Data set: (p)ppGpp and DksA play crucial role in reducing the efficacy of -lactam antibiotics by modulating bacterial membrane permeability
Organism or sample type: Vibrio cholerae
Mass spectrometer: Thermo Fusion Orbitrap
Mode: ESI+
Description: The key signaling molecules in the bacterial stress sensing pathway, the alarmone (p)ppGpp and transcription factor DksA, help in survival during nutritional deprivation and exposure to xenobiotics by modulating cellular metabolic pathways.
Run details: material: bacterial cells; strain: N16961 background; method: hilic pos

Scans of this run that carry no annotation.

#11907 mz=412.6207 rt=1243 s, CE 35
68.0495 (11), 112.8963 (100), 114.8932 (56), 176.8760 (52)

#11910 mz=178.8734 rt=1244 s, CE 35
58.0653 (64), 69.0883 (35), 88.0219 (100), 91.0546 (89), 97.0233 (39), 178.8738 (43)

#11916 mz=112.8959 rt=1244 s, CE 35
77.0843 (29), 78.9871 (30), 112.8960 (100)

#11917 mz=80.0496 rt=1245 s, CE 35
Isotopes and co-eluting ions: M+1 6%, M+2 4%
53.0389 (8), 80.0499 (100)

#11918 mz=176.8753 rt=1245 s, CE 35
52.9823 (12), 70.9176 (12), 141.0185 (13), 156.1891 (13), 176.8759 (100)

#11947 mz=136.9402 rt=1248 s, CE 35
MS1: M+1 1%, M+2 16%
58.0687 (47), 61.0810 (68), 64.0482 (57), 81.0702 (100), 102.8714 (48), 103.1199 (54), 115.9503 (51)

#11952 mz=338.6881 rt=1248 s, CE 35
84.9864 (8), 110.0770 (9), 112.8963 (100), 114.8934 (90), 159.1899 (9), 176.8754 (25), 193.1053 (8), 208.8880 (12), 335.8290 (8)

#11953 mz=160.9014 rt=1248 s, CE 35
51.6054 (69), 53.8480 (54), 54.4720 (75), 58.0151 (56), 59.6461 (60), 60.7178 (56), 71.4365 (51), 72.5990 (66), 73.2043 (54), 75.2265 (51), 87.1913 (56), 92.3900 (58), 92.6147 (58), 93.4540 (65), 95.0105 (51), 101.2151 (56), 108.6105 (56), 160.9015 (100)

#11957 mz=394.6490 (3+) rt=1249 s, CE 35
59.6092 (8), 66.2797 (7), 69.4784 (8), 80.0844 (8), 83.8123 (7), 104.5305 (8), 109.4110 (8), 112.8962 (100), 114.8933 (29), 282.6690 (8), 298.1713 (7), 339.0001 (8), 365.7365 (8), 377.2642 (28), 384.5922 (7), 422.1978 (7), 523.7357 (7), 603.1442 (8), 798.8787 (8), 811.9864 (8), 968.8943 (9), 1125.4393 (9)

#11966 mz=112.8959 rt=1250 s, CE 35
58.0803 (18), 63.9489 (17), 66.9929 (18), 112.8963 (100)

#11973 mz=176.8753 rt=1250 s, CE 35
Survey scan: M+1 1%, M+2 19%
62.9519 (17), 79.0489 (18), 119.9944 (20), 121.0568 (19), 176.8758 (100)

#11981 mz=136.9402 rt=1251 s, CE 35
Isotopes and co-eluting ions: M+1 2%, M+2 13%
74.8791 (79), 81.0702 (87), 90.9060 (100), 95.0861 (91), 103.1165 (75)

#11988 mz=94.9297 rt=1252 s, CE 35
53.9976 (100), 54.0341 (33), 54.9199 (28), 58.0534 (30), 91.9358 (25), 94.9298 (44)

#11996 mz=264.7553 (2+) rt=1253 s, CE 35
55.1396 (8), 60.0202 (8), 63.2320 (7), 73.3342 (7), 112.8961 (58), 114.8934 (100), 116.8913 (19), 116.9985 (8), 149.9943 (11), 150.0018 (10), 171.8947 (8), 224.5089 (8), 224.9861 (8), 282.8979 (8), 469.4386 (8), 519.7203 (9)

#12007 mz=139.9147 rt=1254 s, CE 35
69.0338 (100), 69.9619 (52), 93.9686 (60), 94.1034 (60)

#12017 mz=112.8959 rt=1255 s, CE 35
75.8942 (27), 88.9232 (26), 92.9261 (31), 112.8960 (100)

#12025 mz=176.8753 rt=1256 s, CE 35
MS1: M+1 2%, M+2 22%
89.1236 (16), 98.0060 (18), 124.1119 (17), 176.8756 (100)

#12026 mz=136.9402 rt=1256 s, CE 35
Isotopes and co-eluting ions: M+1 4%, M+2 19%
51.0371 (43), 62.9476 (54), 63.9758 (44), 70.9444 (54), 81.0700 (100), 95.0859 (63), 112.0740 (45), 119.0354 (44)

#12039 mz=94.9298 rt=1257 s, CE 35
53.9977 (100), 75.8774 (37)

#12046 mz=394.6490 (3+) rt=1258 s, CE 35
50.4911 (6), 52.5317 (6), 57.1447 (6), 72.0891 (6), 74.9152 (6), 77.7951 (7), 79.2443 (6), 94.9297 (6), 107.6465 (6), 112.8962 (100), 114.8935 (26), 158.2715 (7), 172.1117 (6), 174.9724 (7), 215.6582 (6), 249.8897 (7), 262.7603 (6), 366.0244 (6), 377.2638 (23), 418.4339 (6), 667.1965 (8), 850.0429 (8)

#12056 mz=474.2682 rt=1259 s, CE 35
57.0402 (38), 59.0606 (70), 77.0692 (40), 80.0833 (38), 112.8961 (91), 114.8932 (100), 116.8909 (37), 160.9341 (42), 176.8759 (60), 197.1220 (48), 261.8725 (46), 269.9810 (39), 313.0608 (48), 341.1572 (45), 427.9072 (47)

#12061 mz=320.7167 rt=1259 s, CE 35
53.0418 (6), 84.8868 (6), 94.9301 (9), 112.8962 (100), 114.8936 (39), 177.2252 (7), 225.1533 (7), 312.2978 (7), 318.1580 (7)

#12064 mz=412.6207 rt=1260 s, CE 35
52.9765 (11), 53.0170 (10), 54.9899 (11), 65.9925 (11), 71.0929 (12), 72.9201 (13), 79.0447 (13), 112.8963 (100), 114.8935 (85), 120.0104 (11), 126.1111 (11), 142.0993 (13), 149.9912 (14), 149.9989 (16), 150.0064 (16), 176.8759 (33), 242.0819 (12), 262.7590 (14), 380.3417 (11)

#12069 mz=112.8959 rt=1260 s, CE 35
50.2932 (20), 50.7981 (21), 51.2088 (19), 55.2800 (22), 64.4230 (22), 71.5533 (19), 109.8881 (22), 112.8963 (100)

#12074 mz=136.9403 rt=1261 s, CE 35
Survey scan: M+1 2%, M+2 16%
50.0208 (41), 65.0549 (38), 81.0702 (100), 92.8742 (45), 93.0874 (38), 95.0857 (56)

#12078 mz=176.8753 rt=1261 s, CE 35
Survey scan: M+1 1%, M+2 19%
50.9912 (22), 72.3215 (17), 74.8737 (22), 77.4909 (20), 100.4855 (19), 136.7171 (19), 176.8760 (100)

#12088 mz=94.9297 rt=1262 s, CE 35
53.9977 (100), 92.0675 (30)

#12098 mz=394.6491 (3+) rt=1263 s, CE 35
52.7791 (5), 60.5256 (7), 62.7085 (7), 75.1789 (6), 112.8962 (100), 114.8934 (29), 134.7533 (6), 139.1860 (6), 149.9763 (9), 149.9918 (9), 149.9996 (7), 152.8907 (7), 154.5710 (6), 224.9827 (6), 299.7589 (6), 305.4391 (7), 377.2634 (29)

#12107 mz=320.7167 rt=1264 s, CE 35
66.0954 (7), 94.9299 (10), 112.8962 (100), 114.8936 (34), 195.2180 (6), 200.0337 (6), 206.1809 (8), 251.9523 (8)

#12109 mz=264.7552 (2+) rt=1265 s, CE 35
65.4888 (9), 79.6542 (7), 99.2367 (9), 100.4079 (8), 103.1103 (9), 112.3501 (8), 112.8961 (58), 114.8936 (100), 116.8915 (24), 121.6533 (8), 128.4204 (8), 141.0102 (8), 142.1114 (7), 150.6035 (9), 173.5349 (25), 221.0185 (9), 232.2847 (8), 237.2397 (10), 262.4793 (9), 515.6986 (9), 520.0105 (10)

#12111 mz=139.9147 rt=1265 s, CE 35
69.0338 (100), 91.8947 (55)

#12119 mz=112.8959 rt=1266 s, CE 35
92.0132 (25), 104.9536 (20), 112.8960 (100)

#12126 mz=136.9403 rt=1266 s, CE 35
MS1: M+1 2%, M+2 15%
60.9005 (53), 81.0702 (100), 119.0354 (51)

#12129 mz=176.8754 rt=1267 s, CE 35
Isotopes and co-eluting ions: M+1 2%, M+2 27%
51.0617 (27), 74.0499 (25), 110.1137 (25), 176.8756 (100)

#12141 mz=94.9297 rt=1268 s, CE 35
53.9977 (100), 61.0376 (53), 94.9300 (58)

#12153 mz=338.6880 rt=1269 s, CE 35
74.0122 (8), 75.9130 (8), 108.0678 (9), 112.8962 (93), 114.8936 (100), 116.8916 (8), 176.8755 (14), 180.8989 (9), 272.8586 (8), 285.7469 (9)

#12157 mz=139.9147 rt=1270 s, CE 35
63.0225 (80), 69.0338 (100), 88.8974 (74)

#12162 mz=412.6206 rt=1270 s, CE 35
54.0036 (9), 54.9986 (9), 57.0203 (9), 82.9106 (9), 112.8962 (100), 114.8937 (63), 158.9462 (11), 176.8761 (24), 210.7855 (10), 262.7582 (11), 266.3069 (11), 329.3228 (10), 386.8458 (10)

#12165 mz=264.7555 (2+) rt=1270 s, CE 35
50.2905 (7), 54.9370 (8), 68.4726 (7), 79.5033 (8), 79.6004 (8), 86.6634 (10), 91.9143 (8), 110.3051 (8), 112.8961 (70), 114.8934 (100), 116.8913 (15), 156.2805 (10), 158.7052 (9), 171.1651 (9), 173.0289 (8), 173.9134 (8), 175.3836 (7), 192.3413 (9), 322.4799 (8), 374.5624 (9), 404.4750 (8)

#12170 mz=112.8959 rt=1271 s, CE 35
52.7339 (20), 62.2984 (22), 68.6561 (19), 70.0653 (27), 75.3759 (19), 75.5584 (21), 79.4065 (18), 80.3622 (21), 110.6923 (19), 112.8960 (100)

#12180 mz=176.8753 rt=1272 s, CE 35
54.0544 (22), 66.0966 (21), 73.0775 (24), 176.8757 (100)

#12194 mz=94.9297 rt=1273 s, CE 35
53.9976 (100), 54.0341 (39), 79.8844 (27), 89.0351 (29)

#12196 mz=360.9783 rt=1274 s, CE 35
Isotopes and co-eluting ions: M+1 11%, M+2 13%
59.9905 (14), 61.8947 (8), 74.9051 (7), 88.0220 (49), 94.9298 (16), 112.8962 (100), 116.0533 (77), 118.0490 (8), 140.0501 (7), 150.8310 (7), 180.2156 (7), 231.9719 (10), 259.8904 (7), 309.8441 (7), 360.9786 (46)

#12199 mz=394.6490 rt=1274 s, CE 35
64.0486 (8), 68.9871 (8), 101.0240 (7), 105.0066 (8), 112.8963 (100), 114.8933 (33), 117.0209 (8), 129.0992 (9), 141.8355 (7), 243.0290 (8), 262.8932 (8), 377.2637 (27)

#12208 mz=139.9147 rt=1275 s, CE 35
57.9471 (49), 60.9576 (44), 69.0338 (100), 135.0840 (51)

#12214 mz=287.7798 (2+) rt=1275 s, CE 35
59.6448 (6), 67.5183 (7), 73.5369 (7), 76.5362 (7), 89.3893 (7), 94.5772 (7), 107.2268 (7), 112.8962 (100), 136.4318 (7), 137.3291 (7), 147.9290 (7), 166.0936 (8), 173.0659 (7), 173.5343 (12), 218.5251 (6), 235.8185 (6), 317.9940 (7), 429.4567 (7), 440.4282 (7), 445.0683 (7)

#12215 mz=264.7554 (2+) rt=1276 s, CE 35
64.6240 (8), 69.0541 (8), 111.0814 (8), 112.8962 (77), 114.8934 (100), 116.8917 (10), 122.7004 (7), 132.8280 (9), 189.7588 (7), 245.6586 (7), 268.7198 (8), 417.3535 (9), 423.2472 (8), 425.0614 (10), 425.0965 (8), 447.9500 (8)

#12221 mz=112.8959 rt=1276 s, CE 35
53.1735 (16), 53.2299 (15), 55.3640 (15), 57.5654 (15), 66.8063 (15), 73.8901 (16), 74.2036 (18), 79.6749 (14), 101.4476 (15), 112.8962 (100)

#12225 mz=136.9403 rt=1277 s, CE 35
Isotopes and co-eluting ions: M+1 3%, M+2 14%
53.9038 (43), 81.0702 (100), 92.0835 (48)

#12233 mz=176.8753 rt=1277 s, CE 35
50.0376 (28), 57.4540 (26), 60.7631 (26), 61.9969 (24), 62.3638 (25), 82.2027 (25), 84.4865 (25), 91.6780 (25), 176.8757 (100)

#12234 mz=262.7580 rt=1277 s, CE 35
59.0494 (14), 112.8962 (100), 114.8936 (53), 118.9163 (4), 149.9774 (6), 149.9918 (7), 191.9420 (5)

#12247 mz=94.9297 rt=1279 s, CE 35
53.9977 (100), 66.0286 (64), 68.0764 (60), 94.9297 (70)

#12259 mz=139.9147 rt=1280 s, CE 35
52.0677 (80), 53.0526 (74), 69.0337 (100), 73.9456 (77)

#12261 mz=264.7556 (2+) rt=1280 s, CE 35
72.3982 (8), 94.4773 (10), 109.1911 (11), 112.8961 (79), 114.8934 (100), 115.8447 (9), 116.2021 (10), 116.8913 (13), 133.3375 (9), 138.7841 (9), 153.3435 (9), 154.4953 (8), 161.3235 (9), 162.7481 (10), 173.5349 (24), 194.4075 (8), 270.5555 (8), 284.1556 (9), 343.5869 (13), 380.3449 (9), 409.8250 (9), 528.4769 (9)

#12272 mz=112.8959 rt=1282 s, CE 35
60.7865 (23), 62.3252 (19), 82.1111 (20), 112.8961 (100)

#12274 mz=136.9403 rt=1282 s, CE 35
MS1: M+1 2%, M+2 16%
65.9186 (67), 67.0545 (64), 69.0797 (58), 75.0130 (66), 81.0701 (100), 94.0125 (61)

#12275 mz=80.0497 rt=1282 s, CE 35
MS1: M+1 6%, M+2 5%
53.0389 (9), 80.0499 (100)

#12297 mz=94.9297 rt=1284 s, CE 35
53.9977 (100), 94.9301 (70)

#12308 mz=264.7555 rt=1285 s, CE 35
63.0116 (8), 75.0288 (10), 112.8962 (49), 114.8934 (100), 116.8914 (16), 201.9232 (10)

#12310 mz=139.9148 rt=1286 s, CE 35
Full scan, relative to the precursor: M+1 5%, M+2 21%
53.3133 (68), 55.8528 (62), 59.4228 (63), 61.8620 (62), 64.1031 (60), 68.7959 (63), 69.0338 (100), 75.3419 (68), 130.9667 (74)

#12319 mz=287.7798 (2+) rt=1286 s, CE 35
53.4837 (7), 55.8666 (7), 66.7265 (7), 70.4447 (8), 80.3084 (7), 112.5257 (8), 112.8961 (100), 133.3700 (8), 139.9151 (10), 142.9604 (10), 149.9799 (9), 149.9883 (8), 155.9662 (7), 160.5069 (8), 173.5360 (16), 178.1256 (7), 178.6493 (8), 210.2953 (7), 274.6354 (7), 400.2764 (8), 413.9206 (8), 449.3103 (7)

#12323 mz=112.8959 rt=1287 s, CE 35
66.0114 (16), 70.0653 (17), 87.8663 (20), 112.8961 (100)

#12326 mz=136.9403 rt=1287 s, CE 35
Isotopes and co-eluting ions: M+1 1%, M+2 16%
51.3803 (55), 52.6352 (58), 54.0526 (68), 58.4907 (68), 69.3138 (71), 77.1569 (76), 82.5732 (62), 90.3558 (71), 90.6295 (67), 95.0860 (100), 107.4827 (66), 111.3332 (59), 119.4412 (58), 124.4591 (57)
